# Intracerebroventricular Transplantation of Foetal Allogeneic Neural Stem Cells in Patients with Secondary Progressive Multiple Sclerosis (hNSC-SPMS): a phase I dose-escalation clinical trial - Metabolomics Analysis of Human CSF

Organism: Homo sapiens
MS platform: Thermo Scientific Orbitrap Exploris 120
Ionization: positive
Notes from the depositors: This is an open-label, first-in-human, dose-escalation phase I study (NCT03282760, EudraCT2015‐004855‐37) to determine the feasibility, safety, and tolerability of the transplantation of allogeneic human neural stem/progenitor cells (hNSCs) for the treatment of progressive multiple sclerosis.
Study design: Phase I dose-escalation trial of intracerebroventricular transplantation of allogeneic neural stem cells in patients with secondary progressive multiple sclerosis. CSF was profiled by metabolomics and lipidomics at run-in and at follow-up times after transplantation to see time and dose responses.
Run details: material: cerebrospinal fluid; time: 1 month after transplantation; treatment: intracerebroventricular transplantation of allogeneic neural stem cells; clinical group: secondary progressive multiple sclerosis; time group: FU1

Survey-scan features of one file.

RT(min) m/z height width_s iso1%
1.18 174.9765 5.3e4 36 -
1.18 101.0118 5.1e4 46 -
1.18 112.5198 4.6e4 11 -
1.19 176.9719 8.1e5 39 3
1.19 130.9665 5.3e5 35 -
1.19 148.9770 5.0e5 36 -
1.19 114.9717 2.4e5 36 -
1.19 223.9884 1.8e5 60 -
1.19 159.9618 8.4e4 35 -
1.19 244.9981 7.7e4 5 -
1.19 155.0028 7.2e4 5 -
1.19 96.9611 4.9e4 3 -
1.21 556.1726 5.0e4 56 -
1.21 147.0553 8.4e4 5 -
1.22 216.0689 2.9e5 5 -
1.23 73.5318 1.3e5 45 -
1.24 110.5218 7.1e4 3 -
1.24 154.9669 5.4e4 50 -
1.25 90.0085 1.0e5 3 -
1.26 259.1540 5.5e4 43 -
1.26 99.0138 2.0e5 2 -
1.28 485.8121 6.1e4 58 -
1.29 391.0912 9.7e4 58 -
1.29 298.0816 7.4e4 63 -
1.29 110.5218 5.8e4 2 -
1.29 128.9044 4.5e4 56 -
1.30 90.0084 8.8e4 3 -
1.32 84.0809 1.1e5 16 -
1.33 143.0396 8.5e4 44 -
1.33 367.1500 8.3e4 14 -
1.33 262.0921 6.3e4 14 -
1.34 87.0041 2.0e5 54 -
1.34 87.0806 2.0e5 34 -
1.34 110.5219 6.3e4 3 -
1.35 99.0138 1.9e5 3 -
1.36 148.0185 5.3e4 31 -
1.37 90.0085 1.1e5 6 -
1.37 130.0081 8.1e4 46 -
1.39 91.0276 6.5e4 15 -
1.39 120.0237 5.7e4 30 -
1.41 101.5089 1.1e5 58 -
1.42 99.0138 1.8e5 2 -
1.42 158.0029 3.8e5 51 -
1.42 176.0134 8.7e4 50 -
1.43 171.9591 4.6e4 32 -
1.43 182.9851 4.0e5 61 -
1.43 88.0043 4.8e4 21 -
1.45 167.0896 4.4e5 14 5
1.45 167.9634 8.5e4 45 -
1.45 120.0809 4.9e5 13 -
1.47 236.9387 6.5e4 33 -
1.48 99.0139 1.7e5 4 -
1.48 79.0179 2.4e5 52 -
1.48 103.0392 1.6e5 54 -
1.48 101.0963 1.3e5 51 -
1.48 110.5219 6.4e4 4 -
1.49 119.5280 9.3e4 59 -
1.50 151.9497 1.2e5 48 -
1.50 169.9603 4.9e4 43 -
1.51 110.5218 6.1e4 1 -
1.51 332.2877 3.3e5 62 -
1.51 90.0085 1.0e5 6 -
1.51 239.2369 8.9e4 58 19
1.54 299.0793 5.2e4 59 -
1.54 149.0449 1.1e5 57 -
1.54 341.2687 8.3e4 58 25
1.56 100.0759 3.7e5 31 -
1.57 90.0085 8.1e4 1 -
1.58 99.0138 1.6e5 2 -
1.58 108.5177 1.0e5 58 -
1.59 158.1539 4.6e4 65 -
1.60 153.9485 8.4e4 45 -
1.61 90.0084 9.3e4 2 -
1.61 110.5219 6.4e4 8 -
1.61 173.0808 4.8e4 22 -
1.62 112.5196 5.5e4 3 -
1.62 149.9529 1.9e5 53 -
1.63 99.0138 1.7e5 4 -
1.63 90.0085 9.8e4 4 -
1.64 237.2213 7.2e4 67 -
1.64 261.8913 4.6e4 12 -
1.65 101.0118 5.2e4 6 -
1.66 200.9722 1.8e5 57 -
1.68 90.0085 8.3e4 4 -
1.71 194.1176 1.5e5 2 -
1.72 204.9668 1.3e5 37 -
1.73 240.1806 1.9e5 2 -
1.73 247.1665 1.3e5 1 -
1.73 184.9609 7.7e4 38 -
1.73 187.9596 5.0e4 35 -
1.74 252.0727 2.3e5 1 -
1.74 173.0784 6.7e4 2 -
1.74 406.0969 6.5e4 1 -
1.74 233.0996 6.4e4 3 -
1.74 148.9584 4.7e4 6 -
1.74 220.1179 8.7e4 2 -
1.74 199.1805 4.7e4 65 -
1.75 110.5219 8.1e4 5 -
1.75 227.9828 6.7e4 20 -
1.75 219.1069 4.1e5 2 -
1.75 232.1544 1.4e5 2 -
1.75 166.0862 7.3e4 3 -
1.76 277.1258 3.4e5 2 10
1.76 173.1284 2.7e5 1 -
1.76 156.0421 6.7e4 14 -
1.76 247.1152 1.4e5 1 -
1.76 195.1104 1.0e5 1 -
1.77 157.0836 5.2e5 2 6
1.77 298.0968 3.6e5 1 -
1.77 247.1289 2.6e5 1 -
1.77 99.0139 1.9e5 6 -
1.77 277.1048 1.5e5 1 -
1.77 166.0839 1.1e5 3 -
1.77 146.1176 6.4e4 2 -
1.78 170.1177 5.7e5 1 -
1.78 275.1101 2.3e5 1 -
1.78 152.1071 1.9e5 1 -
1.78 201.0733 1.3e5 1 -
1.78 136.1122 1.1e5 2 -
1.78 192.0994 1.1e5 1 -
1.78 321.1521 9.8e4 1 -
1.78 561.1283 4.8e4 5 -
1.78 127.0755 4.5e4 9 -
1.78 194.1151 5.8e5 1 -
1.78 187.0941 2.8e5 1 -
1.78 159.0917 2.3e5 1 -
1.78 291.1415 2.3e5 1 -
1.78 146.0601 1.8e5 1 -
1.78 155.1067 1.6e5 1 -
1.78 90.0085 1.1e5 4 -
1.78 229.1045 8.2e4 1 -
1.78 101.0599 7.6e4 1 -
1.78 365.1934 7.6e4 2 -
1.78 272.2301 6.9e4 60 -
1.78 144.1020 6.5e4 5 -
1.78 112.5194 6.4e4 9 -
1.78 88.0759 5.9e4 2 -
1.78 257.1472 5.7e4 2 -
1.78 427.2204 4.7e4 2 -
1.78 145.0353 4.6e4 6 -
1.78 109.5155 4.5e4 57 -
1.79 328.2331 5.7e5 1 -
1.79 140.0683 5.3e5 2 -
1.79 195.1128 4.2e5 1 -
1.79 182.0691 4.1e5 1 -
1.79 215.0890 2.2e5 2 -
1.79 192.9762 1.5e5 25 -
1.79 170.0964 1.3e5 67 -
1.79 506.9625 1.1e5 1 -
1.79 83.0605 1.0e5 2 -
1.79 103.9556 6.9e4 3 -
1.79 87.0918 6.8e4 2 -
1.79 174.0291 6.3e4 2 -
1.79 87.0442 5.9e4 1 -
1.79 143.0703 5.7e4 4 -
1.79 157.9885 5.5e4 5 -
1.79 186.1124 4.8e4 2 -
1.79 100.0395 4.7e4 56 -
1.79 411.0938 4.7e4 8 -
1.79 110.0602 4.5e4 25 -
1.79 113.9639 6.2e5 54 -
1.79 203.0540 2.9e5 1 -
1.79 121.9663 2.2e5 3 -
1.79 295.1289 2.1e5 1 -
1.79 319.1363 1.9e5 1 -
1.79 114.0735 1.8e5 2 -
1.79 115.9643 1.4e5 53 -
1.79 131.9744 1.3e5 54 -
1.79 156.9907 1.2e5 6 -
1.79 84.0808 1.0e5 2 -
1.79 115.0755 9.8e4 2 -
1.79 210.1099 8.2e4 2 -
1.79 170.4693 6.6e4 6 -
1.79 117.9597 6.1e4 4 -
1.79 227.0889 5.6e4 1 -
1.79 173.0808 5.6e4 7 -
1.79 147.0309 5.3e4 5 -
1.79 113.0711 5.1e4 2 -
1.79 229.1367 5.0e4 2 -
1.79 113.0599 4.8e4 2 -
1.79 187.0965 4.8e4 5 -
1.79 211.0939 4.7e4 2 -
1.79 141.0911 4.7e4 4 -
1.79 158.9860 4.5e4 8 -
1.80 158.0964 3.9e5 1 -
1.80 154.9903 3.6e5 5 -
1.80 254.0458 2.6e5 1 -
1.80 145.9855 1.4e5 4 -
1.80 123.9645 1.2e5 3 -
1.80 303.9993 1.2e5 1 -
1.80 152.0706 6.0e4 2 -
1.80 183.0991 4.6e5 1 -
1.80 246.1700 4.5e5 1 -
1.80 143.1067 1.3e5 1 -
1.80 150.1278 1.2e5 1 -
1.80 135.1017 1.2e5 1 -
1.80 167.1067 4.8e4 3 -
1.80 247.1441 8.3e5 1 -
1.80 158.1176 3.7e5 1 -
1.80 269.1261 3.5e5 1 -
